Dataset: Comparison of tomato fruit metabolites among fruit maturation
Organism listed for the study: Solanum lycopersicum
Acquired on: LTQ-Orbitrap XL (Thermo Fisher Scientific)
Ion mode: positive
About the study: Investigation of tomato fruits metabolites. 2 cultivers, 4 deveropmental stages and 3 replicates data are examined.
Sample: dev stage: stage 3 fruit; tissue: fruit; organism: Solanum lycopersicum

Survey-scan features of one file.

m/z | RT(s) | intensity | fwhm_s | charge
385.092 | 843 | 8.6e4 | 7 | -
146.053 | 843 | 7.9e4 | 11 | -
130.526 | 843 | 6.8e4 | 61 | -
223.118 | 843 | 6.3e4 | 11 | -
325.113 | 843 | 6.0e4 | 9 | -
414.045 | 843 | 5.4e4 | 7 | -
125.023 | 843 | 5.3e4 | 32 | -
146.081 | 843 | 4.9e4 | 11 | -
235.185 | 843 | 4.8e4 | 5 | -
144.066 | 844 | 5.9e4 | 25 | -
151.039 | 844 | 4.9e4 | 62 | -
492.186 | 846 | 2.6e5 | 11 | 1
652.281 | 846 | 2.2e5 | 11 | 1
474.176 | 846 | 8.0e4 | 11 | 1
408.259 | 848 | 5.7e4 | 14 | -
353.166 | 850 | 4.6e4 | 9 | -
351.203 | 852 | 6.1e4 | 12 | -
789.209 | 853 | 5.3e4 | 12 | -
194.081 | 855 | 3.6e5 | 11 | -
161.044 | 855 | 9.9e4 | 9 | -
548.312 | 855 | 8.8e4 | 12 | 2
385.092 | 855 | 8.0e4 | 7 | -
365.877 | 855 | 7.9e4 | 9 | -
325.113 | 855 | 7.8e4 | 9 | -
238.071 | 855 | 7.1e4 | 9 | -
200.044 | 855 | 6.7e4 | 9 | -
162.076 | 855 | 6.6e4 | 23 | -
109.028 | 855 | 6.5e4 | 74 | -
251.034 | 855 | 6.2e4 | 12 | -
414.045 | 855 | 5.7e4 | 11 | -
279.988 | 855 | 5.2e4 | 23 | -
186.076 | 855 | 4.5e4 | 9 | -
153.127 | 857 | 2.2e5 | 12 | -
700.281 | 857 | 1.4e5 | 12 | 1
540.229 | 857 | 8.2e4 | 12 | -
115.039 | 857 | 7.3e4 | 51 | -
128.042 | 857 | 6.4e4 | 9 | -
135.117 | 858 | 3.0e5 | 12 | 1
333.191 | 858 | 2.0e5 | 12 | 1
315.180 | 858 | 1.2e5 | 14 | 1
350.217 | 858 | 1.1e5 | 16 | 1
387.201 | 858 | 6.9e4 | 12 | -
378.249 | 858 | 6.4e4 | 18 | -
336.202 | 858 | 5.5e4 | 33 | -
297.170 | 858 | 5.1e4 | 14 | -
107.086 | 858 | 5.1e4 | 14 | -
615.241 | 860 | 6.6e4 | 12 | 1
199.199 | 860 | 5.6e4 | 18 | -
445.134 | 860 | 5.4e4 | 12 | -
243.123 | 862 | 4.0e5 | 12 | 1
366.212 | 862 | 9.3e4 | 16 | 1
187.133 | 862 | 7.0e4 | 14 | -
394.243 | 862 | 5.6e4 | 16 | -
225.112 | 864 | 1.7e5 | 12 | 1
444.244 | 864 | 9.6e4 | 12 | -
207.102 | 864 | 7.6e4 | 16 | -
556.204 | 864 | 5.4e4 | 11 | -
778.277 | 864 | 5.3e4 | 9 | -
761.250 | 866 | 3.6e5 | 10 | 1
230.102 | 867 | 2.1e5 | 10 | 1
212.092 | 867 | 1.3e5 | 14 | -
582.276 | 867 | 1.3e5 | 25 | 1
273.076 | 867 | 1.3e5 | 7 | -
166.086 | 867 | 1.1e5 | 10 | -
128.071 | 867 | 9.2e4 | 14 | -
254.102 | 867 | 8.8e4 | 12 | -
126.055 | 867 | 8.2e4 | 39 | -
205.143 | 867 | 6.1e4 | 14 | -
238.071 | 867 | 6.0e4 | 10 | -
385.092 | 867 | 5.9e4 | 7 | -
200.044 | 867 | 5.3e4 | 9 | -
265.023 | 867 | 5.1e4 | 76 | -
605.237 | 869 | 1.4e5 | 10 | 1
384.223 | 869 | 1.3e5 | 12 | 1
102.055 | 869 | 8.3e4 | 81 | -
237.087 | 869 | 5.0e4 | 9 | -
480.244 | 871 | 5.6e4 | 10 | -
682.255 | 871 | 4.7e4 | 12 | -
339.107 | 873 | 5.0e4 | 13 | -
430.255 | 876 | 2.6e5 | 13 | 1
364.197 | 876 | 1.2e5 | 18 | 1
147.031 | 876 | 9.4e4 | 190 | -
702.297 | 876 | 8.4e4 | 13 | 1
476.306 | 876 | 5.8e4 | 15 | -
679.187 | 876 | 4.7e4 | 16 | 1
1020.319 | 878 | 2.9e5 | 9 | 1
490.228 | 878 | 1.4e5 | 11 | 1
473.202 | 878 | 1.3e5 | 13 | 1
841.240 | 878 | 8.0e4 | 13 | 1
629.257 | 878 | 6.0e4 | 13 | 1
1003.293 | 878 | 5.8e4 | 9 | -
455.191 | 878 | 5.3e4 | 11 | -
225.148 | 878 | 5.0e4 | 17 | -
644.219 | 880 | 1.8e5 | 10 | 1
742.212 | 880 | 1.0e5 | 13 | 1
125.986 | 880 | 8.0e4 | 26 | -
167.013 | 880 | 7.6e4 | 23 | -
357.359 | 880 | 5.1e4 | 13 | -
643.272 | 880 | 4.8e4 | 12 | -
179.183 | 882 | 1.2e5 | 12 | 2
479.202 | 882 | 8.1e4 | 12 | -
170.670 | 882 | 5.8e4 | 15 | -
302.232 | 884 | 1.2e5 | 12 | -
473.213 | 884 | 7.7e4 | 12 | -
317.243 | 884 | 5.7e4 | 12 | -
132.004 | 884 | 5.5e4 | 26 | -
456.186 | 884 | 4.6e4 | 10 | -
436.342 | 888 | 5.5e4 | 24 | 1
204.105 | 890 | 2.7e5 | 17 | 1
700.281 | 890 | 7.2e4 | 13 | 1
492.244 | 890 | 4.6e4 | 17 | -
195.088 | 892 | 3.2e5 | 436 | -
197.081 | 892 | 1.4e5 | 9 | -
179.070 | 892 | 5.9e4 | 9 | -
282.021 | 893 | 1.8e5 | 15 | 1
465.281 | 893 | 1.6e5 | 31 | -
123.055 | 893 | 9.2e4 | 15 | -
132.102 | 893 | 9.0e4 | 13 | -
102.055 | 893 | 9.0e4 | 114 | -
556.239 | 893 | 7.8e4 | 11 | 1
235.184 | 893 | 6.5e4 | 63 | -
159.029 | 893 | 6.3e4 | 11 | -
162.076 | 893 | 5.9e4 | 13 | -
144.066 | 893 | 5.5e4 | 16 | -
376.233 | 893 | 5.2e4 | 214 | -
240.159 | 893 | 4.6e4 | 22 | -
125.023 | 893 | 4.6e4 | 13 | -
286.015 | 893 | 4.6e4 | 11 | -
198.097 | 895 | 1.9e5 | 13 | -
354.176 | 895 | 1.8e5 | 16 | 1
161.044 | 895 | 8.2e4 | 9 | -
199.204 | 895 | 5.2e4 | 11 | -
163.060 | 897 | 2.5e5 | 13 | -
482.259 | 897 | 2.2e5 | 13 | 1
180.087 | 897 | 2.1e5 | 13 | -
447.222 | 897 | 1.3e5 | 11 | 1
465.233 | 897 | 1.0e5 | 11 | -
128.071 | 897 | 9.8e4 | 16 | -
273.076 | 897 | 8.8e4 | 9 | -
385.092 | 897 | 6.6e4 | 11 | -
223.118 | 897 | 5.9e4 | 9 | -
251.034 | 897 | 5.6e4 | 13 | -
135.117 | 897 | 5.1e4 | 16 | -
728.297 | 897 | 4.9e4 | 13 | 1
539.766 | 897 | 4.9e4 | 13 | 2
146.081 | 897 | 4.8e4 | 13 | -
540.016 | 899 | 6.0e4 | 13 | -
679.187 | 899 | 5.8e4 | 13 | -
265.023 | 899 | 5.3e4 | 13 | -
104.071 | 899 | 4.8e4 | 14 | -
414.045 | 899 | 4.7e4 | 9 | -
280.995 | 899 | 4.7e4 | 13 | -
462.176 | 902 | 1.5e5 | 11 | 1
282.112 | 904 | 9.1e4 | 11 | -
602.244 | 904 | 4.8e4 | 11 | -
294.133 | 904 | 4.8e4 | 13 | -
598.270 | 906 | 3.1e5 | 11 | 1
338.196 | 906 | 9.3e4 | 11 | -
249.148 | 908 | 7.4e4 | 15 | -
700.281 | 908 | 5.3e4 | 15 | 1
527.233 | 908 | 4.6e4 | 9 | -
435.128 | 908 | 4.5e4 | 11 | -
446.238 | 910 | 6.2e4 | 15 | -
199.201 | 910 | 5.1e4 | 25 | -
369.118 | 910 | 4.6e4 | 11 | -
437.181 | 912 | 9.6e4 | 11 | 1
419.170 | 912 | 5.9e4 | 11 | -
962.423 | 912 | 4.9e4 | 7 | -
225.149 | 913 | 4.1e5 | 11 | 1
455.191 | 913 | 3.6e5 | 11 | 1
207.138 | 913 | 1.9e5 | 11 | -
401.217 | 913 | 8.4e4 | 14 | -
495.183 | 913 | 8.3e4 | 11 | -
518.260 | 913 | 8.2e4 | 12 | 1
249.060 | 913 | 6.1e4 | 12 | -
527.121 | 913 | 6.0e4 | 12 | -
442.205 | 913 | 4.8e4 | 27 | -
204.087 | 915 | 1.7e5 | 10 | -
273.076 | 915 | 9.4e4 | 8 | -
161.044 | 915 | 6.2e4 | 10 | -
130.526 | 915 | 5.8e4 | 28 | -
180.087 | 917 | 1.9e5 | 10 | -
199.096 | 918 | 2.6e5 | 15 | 1
414.233 | 918 | 1.1e5 | 11 | 1
181.086 | 918 | 1.0e5 | 13 | -
163.075 | 918 | 4.9e4 | 17 | -
304.248 | 920 | 5.4e4 | 13 | -
459.216 | 922 | 1.1e5 | 42 | 1
291.105 | 922 | 7.5e4 | 11 | -
484.200 | 922 | 5.3e4 | 11 | -
235.186 | 922 | 4.6e4 | 29 | -
308.124 | 925 | 2.8e5 | 14 | 1
245.092 | 925 | 2.1e5 | 15 | 1
607.265 | 925 | 1.7e5 | 265 | -
212.164 | 925 | 9.0e4 | 12 | -
130.065 | 925 | 6.4e4 | 14 | -
581.188 | 926 | 1.5e5 | 11 | 1
313.079 | 926 | 7.0e4 | 15 | -
292.095 | 926 | 6.1e4 | 12 | -
355.068 | 926 | 5.4e4 | 14 | -
188.071 | 926 | 4.5e4 | 17 | -
627.156 | 929 | 4.0e5 | 11 | 1
336.155 | 929 | 7.8e4 | 14 | -
230.102 | 931 | 2.3e5 | 7 | 1
198.097 | 931 | 1.9e5 | 9 | -
204.087 | 931 | 1.8e5 | 9 | -
303.050 | 931 | 1.3e5 | 11 | -
166.086 | 931 | 1.2e5 | 9 | -
161.044 | 931 | 7.7e4 | 6 | -
443.185 | 931 | 7.4e4 | 11 | -
238.071 | 931 | 6.4e4 | 9 | -
146.081 | 931 | 5.6e4 | 11 | -
236.092 | 931 | 5.1e4 | 9 | -
237.087 | 931 | 4.7e4 | 11 | -
248.113 | 931 | 4.5e4 | 7 | -
435.128 | 932 | 6.2e4 | 14 | -
153.127 | 932 | 5.2e4 | 22 | -
313.122 | 932 | 4.9e4 | 11 | -
325.113 | 932 | 4.5e4 | 9 | -
630.277 | 932 | 4.5e4 | 11 | -
684.186 | 934 | 5.4e4 | 9 | -
608.268 | 934 | 5.3e4 | 349 | -
730.292 | 935 | 2.2e5 | 11 | 1
163.133 | 935 | 1.4e5 | 33 | -
760.302 | 935 | 9.4e4 | 10 | 1
207.138 | 935 | 7.5e4 | 15 | -
452.249 | 935 | 5.3e4 | 15 | -
455.191 | 937 | 8.7e4 | 13 | 1
866.290 | 937 | 4.8e4 | 9 | -
500.249 | 939 | 7.0e4 | 12 | 1
320.186 | 940 | 2.4e5 | 12 | 1
414.233 | 940 | 1.7e5 | 12 | 1
338.196 | 940 | 1.2e5 | 12 | 1
520.333 | 940 | 5.1e4 | 12 | -
373.186 | 940 | 4.9e4 | 15 | -
346.259 | 940 | 4.8e4 | 12 | -
364.197 | 942 | 1.2e5 | 13 | 1
642.149 | 942 | 9.2e4 | 8 | 1
193.122 | 942 | 6.0e4 | 13 | -
347.170 | 942 | 6.0e4 | 13 | -
185.117 | 942 | 5.8e4 | 18 | -
329.159 | 942 | 5.4e4 | 13 | -
199.208 | 942 | 4.8e4 | 13 | -
652.281 | 942 | 4.7e4 | 10 | -
598.270 | 944 | 2.4e5 | 10 | 1
167.107 | 944 | 5.7e4 | 17 | -
382.113 | 944 | 5.2e4 | 13 | -
223.118 | 944 | 4.5e4 | 8 | -
533.259 | 945 | 4.1e5 | 13 | 1
163.060 | 945 | 2.4e5 | 10 | -
198.097 | 945 | 1.9e5 | 8 | -
180.087 | 945 | 1.8e5 | 12 | -
204.087 | 945 | 1.8e5 | 12 | -
153.018 | 945 | 1.7e5 | 15 | -
371.206 | 945 | 1.0e5 | 15 | 1
161.044 | 945 | 6.8e4 | 12 | -
399.140 | 947 | 3.1e5 | 13 | 1
122.027 | 949 | 2.9e5 | 11 | -
605.270 | 949 | 6.3e4 | 10 | 1
787.184 | 950 | 6.2e4 | 8 | 1
235.177 | 950 | 5.1e4 | 23 | -
464.249 | 953 | 5.0e4 | 13 | -
495.233 | 955 | 5.5e4 | 10 | 1
424.218 | 957 | 1.3e5 | 11 | 1
250.191 | 957 | 5.7e4 | 13 | -
219.102 | 958 | 1.4e5 | 11 | 1
245.138 | 958 | 1.0e5 | 16 | -
261.171 | 958 | 9.2e4 | 11 | -
694.234 | 958 | 5.4e4 | 10 | 1
230.102 | 960 | 2.2e5 | 11 | 1
540.244 | 960 | 2.1e5 | 11 | 1
180.087 | 960 | 1.7e5 | 11 | -
204.087 | 960 | 1.7e5 | 11 | -
523.217 | 960 | 1.2e5 | 11 | 1
237.112 | 960 | 7.0e4 | 13 | -
161.044 | 960 | 6.2e4 | 11 | -
237.087 | 960 | 5.4e4 | 13 | -
223.118 | 960 | 4.8e4 | 13 | -
146.081 | 960 | 4.6e4 | 11 | -
492.186 | 961 | 1.0e5 | 10 | 1
661.176 | 961 | 6.2e4 | 12 | 1
494.223 | 961 | 5.9e4 | 16 | -
312.123 | 961 | 5.6e4 | 10 | -
231.050 | 963 | 5.9e4 | 17 | -
451.117 | 965 | 1.5e5 | 10 | 1
584.234 | 965 | 8.6e4 | 12 | -
319.139 | 965 | 8.5e4 | 14 | -
596.291 | 965 | 7.0e4 | 22 | 1
348.274 | 965 | 6.3e4 | 12 | -
380.191 | 965 | 6.2e4 | 14 | -
430.243 | 965 | 4.8e4 | 15 | -
413.217 | 967 | 1.1e5 | 12 | 1
434.202 | 967 | 7.9e4 | 15 | 1
251.164 | 967 | 4.6e4 | 14 | -
841.240 | 970 | 2.0e5 | 19 | 1
254.102 | 972 | 1.2e5 | 10 | -
251.034 | 972 | 5.1e4 | 28 | -
163.060 | 973 | 2.6e5 | 9 | -
198.097 | 973 | 1.8e5 | 10 | -
212.092 | 973 | 1.4e5 | 12 | -
161.044 | 973 | 6.9e4 | 10 | -
385.092 | 973 | 5.9e4 | 25 | -
248.113 | 973 | 4.8e4 | 10 | -
240.159 | 975 | 7.9e4 | 18 | -
468.244 | 975 | 7.5e4 | 12 | -
235.184 | 975 | 5.3e4 | 12 | -
110.060 | 975 | 5.0e4 | 24 | -
414.233 | 977 | 4.0e5 | 11 | 1
182.670 | 977 | 6.1e4 | 12 | -
550.177 | 977 | 5.8e4 | 12 | -
191.183 | 979 | 1.1e5 | 12 | 2
167.013 | 979 | 6.2e4 | 37 | -
468.205 | 981 | 6.6e4 | 11 | -
458.275 | 981 | 5.8e4 | 16 | -
462.176 | 982 | 1.2e5 | 11 | 1
738.282 | 982 | 7.4e4 | 11 | -
334.165 | 982 | 5.9e4 | 14 | -
566.244 | 984 | 1.8e5 | 11 | 1
352.175 | 984 | 8.0e4 | 16 | -
661.176 | 984 | 7.8e4 | 11 | 1
248.113 | 984 | 5.1e4 | 9 | -
230.102 | 986 | 2.2e5 | 9 | -
180.087 | 986 | 1.6e5 | 11 | -
161.044 | 986 | 6.3e4 | 9 | -
325.113 | 986 | 6.3e4 | 20 | -
451.123 | 988 | 2.0e5 | 12 | 1
380.191 | 988 | 1.0e5 | 14 | 1
702.297 | 988 | 7.0e4 | 9 | -
622.307 | 988 | 6.6e4 | 10 | 2
289.071 | 988 | 6.4e4 | 12 | -
506.223 | 989 | 3.6e5 | 12 | 1
689.335 | 989 | 6.6e4 | 10 | 1
201.112 | 989 | 6.5e4 | 19 | -
235.177 | 991 | 5.5e4 | 15 | -
235.184 | 991 | 4.7e4 | 9 | -
597.181 | 993 | 1.6e5 | 13 | 1
435.128 | 995 | 7.1e4 | 13 | 1
303.050 | 996 | 1.7e5 | 11 | 1
465.103 | 996 | 5.2e4 | 11 | -
204.087 | 998 | 1.6e5 | 9 | -
250.191 | 999 | 2.6e5 | 14 | 1
400.244 | 999 | 1.4e5 | 14 | 1
269.199 | 999 | 9.5e4 | 14 | -
142.097 | 999 | 6.2e4 | 12 | -
564.359 | 999 | 4.7e4 | 9 | -
268.216 | 999 | 4.7e4 | 12 | -
268.195 | 1002 | 1.2e5 | 11 | -
268.207 | 1002 | 1.1e5 | 12 | 1
268.210 | 1002 | 9.2e4 | 12 | 1
209.154 | 1002 | 9.1e4 | 13 | -
449.178 | 1002 | 6.3e4 | 13 | -
229.122 | 1002 | 5.3e4 | 12 | -
268.213 | 1002 | 5.1e4 | 11 | -
296.270 | 1004 | 4.0e5 | 13 | 1
371.206 | 1004 | 2.3e5 | 12 | 1
140.125 | 1004 | 1.8e5 | 13 | -
146.165 | 1004 | 1.3e5 | 13 | -
268.188 | 1004 | 5.3e4 | 11 | -
149.140 | 1005 | 1.4e5 | 13 | -
151.112 | 1005 | 1.2e5 | 16 | -
472.254 | 1005 | 1.0e5 | 15 | 1
550.286 | 1005 | 1.0e5 | 12 | 1
303.090 | 1005 | 9.2e4 | 13 | -
426.233 | 1005 | 8.0e4 | 13 | -
279.243 | 1005 | 7.4e4 | 9 | -
694.234 | 1007 | 5.8e4 | 10 | 1
535.275 | 1007 | 4.6e4 | 13 | -
788.297 | 1008 | 5.9e4 | 10 | 1
348.186 | 1010 | 2.8e5 | 10 | 2
198.097 | 1010 | 1.8e5 | 10 | -
327.477 | 1010 | 4.9e4 | 8 | -
273.076 | 1011 | 1.8e5 | 11 | 1
540.244 | 1011 | 6.0e4 | 16 | 1
598.270 | 1011 | 5.1e4 | 10 | -
130.050 | 1012 | 4.0e5 | 13 | 1
348.274 | 1012 | 1.3e5 | 9 | 1
237.087 | 1012 | 8.4e4 | 10 | -
385.092 | 1012 | 6.0e4 | 14 | -
200.044 | 1012 | 4.9e4 | 7 | -
460.218 | 1012 | 4.4e4 | 13 | -
248.113 | 1013 | 5.9e4 | 10 | -
1228.596 | 1015 | 3.1e5 | 10 | 1
325.113 | 1015 | 1.4e5 | 13 | -
302.232 | 1015 | 8.8e4 | 19 | 1
614.802 | 1015 | 5.7e4 | 10 | 2
636.784 | 1015 | 5.6e4 | 10 | -
602.244 | 1015 | 5.0e4 | 10 | -
295.102 | 1017 | 3.2e5 | 10 | 1
457.155 | 1017 | 2.8e5 | 8 | 1
610.395 | 1017 | 2.5e5 | 10 | 1
679.187 | 1017 | 1.6e5 | 10 | 1
533.775 | 1017 | 1.1e5 | 8 | 2
503.191 | 1017 | 9.7e4 | 10 | 1
641.258 | 1017 | 6.2e4 | 7 | 2
304.248 | 1019 | 3.6e5 | 21 | 1
538.228 | 1019 | 3.1e5 | 13 | 1
149.646 | 1019 | 6.4e4 | 14 | -
287.055 | 1021 | 3.7e5 | 11 | 1
449.108 | 1021 | 1.0e5 | 11 | -
1160.404 | 1024 | 6.7e4 | 9 | -
